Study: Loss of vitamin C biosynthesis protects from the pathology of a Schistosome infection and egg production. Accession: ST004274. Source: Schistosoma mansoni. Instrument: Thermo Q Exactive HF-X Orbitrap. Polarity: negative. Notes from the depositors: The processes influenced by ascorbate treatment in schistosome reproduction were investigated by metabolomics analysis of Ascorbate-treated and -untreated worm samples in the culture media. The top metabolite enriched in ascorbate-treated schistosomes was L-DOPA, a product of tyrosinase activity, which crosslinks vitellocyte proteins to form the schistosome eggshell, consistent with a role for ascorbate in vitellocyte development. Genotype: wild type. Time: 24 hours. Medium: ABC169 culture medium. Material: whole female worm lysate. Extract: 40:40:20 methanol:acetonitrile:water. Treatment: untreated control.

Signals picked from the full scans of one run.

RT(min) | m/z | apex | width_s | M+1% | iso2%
4.90 | 132.012 | 8.0e5 | 14 | - | -
4.90 | 224.166 | 6.0e5 | 35 | - | -
4.90 | 164.067 | 4.1e5 | 7 | - | -
4.90 | 190.037 | 2.4e5 | 18 | - | -
4.90 | 173.045 | 1.9e5 | 23 | - | -
4.90 | 247.078 | 1.7e5 | 17 | - | -
4.90 | 134.866 | 1.5e5 | 51 | - | -
4.90 | 180.078 | 1.2e5 | 18 | - | -
4.92 | 160.061 | 1.7e6 | 13 | 6 | -
4.92 | 164.110 | 7.0e5 | 5 | - | -
4.92 | 158.989 | 3.1e5 | 56 | - | -
4.92 | 134.865 | 2.0e5 | 43 | - | -
4.92 | 141.048 | 1.9e5 | 32 | - | -
4.92 | 306.077 | 1.3e5 | 6 | - | -
4.92 | 105.019 | 1.1e5 | 5 | - | -
4.92 | 144.045 | 1.0e5 | 20 | - | -
4.94 | 249.049 | 1.1e6 | 10 | 10 | -
4.94 | 235.073 | 4.7e5 | 18 | 16 | -
4.94 | 141.019 | 1.8e5 | 7 | - | -
4.94 | 272.087 | 1.7e5 | 6 | - | -
4.94 | 164.059 | 1.3e5 | 19 | - | -
4.94 | 210.041 | 1.1e5 | 38 | - | -
4.96 | 164.034 | 7.0e5 | 8 | - | -
4.96 | 204.064 | 2.6e5 | 17 | - | -
4.96 | 171.077 | 1.1e5 | 50 | - | -
4.98 | 164.111 | 1.1e6 | 16 | 10 | -
4.98 | 351.133 | 3.4e5 | 15 | 22 | -
4.98 | 164.077 | 2.8e5 | 15 | - | -
4.98 | 174.056 | 2.4e5 | 19 | - | -
4.98 | 118.066 | 1.2e5 | 12 | - | -
4.98 | 184.062 | 1.1e5 | 26 | - | -
5.00 | 246.075 | 1.2e6 | 16 | - | -
5.00 | 322.061 | 2.2e5 | 8 | - | -
5.00 | 190.051 | 1.9e5 | 24 | - | -
5.00 | 215.068 | 1.3e5 | 16 | - | -
5.00 | 99.020 | 1.1e5 | 26 | - | -
5.02 | 147.045 | 2.6e6 | 16 | 9 | -
5.02 | 123.902 | 1.1e6 | 54 | - | -
5.02 | 281.151 | 9.0e5 | 15 | 14 | -
5.02 | 125.900 | 4.5e5 | 43 | - | -
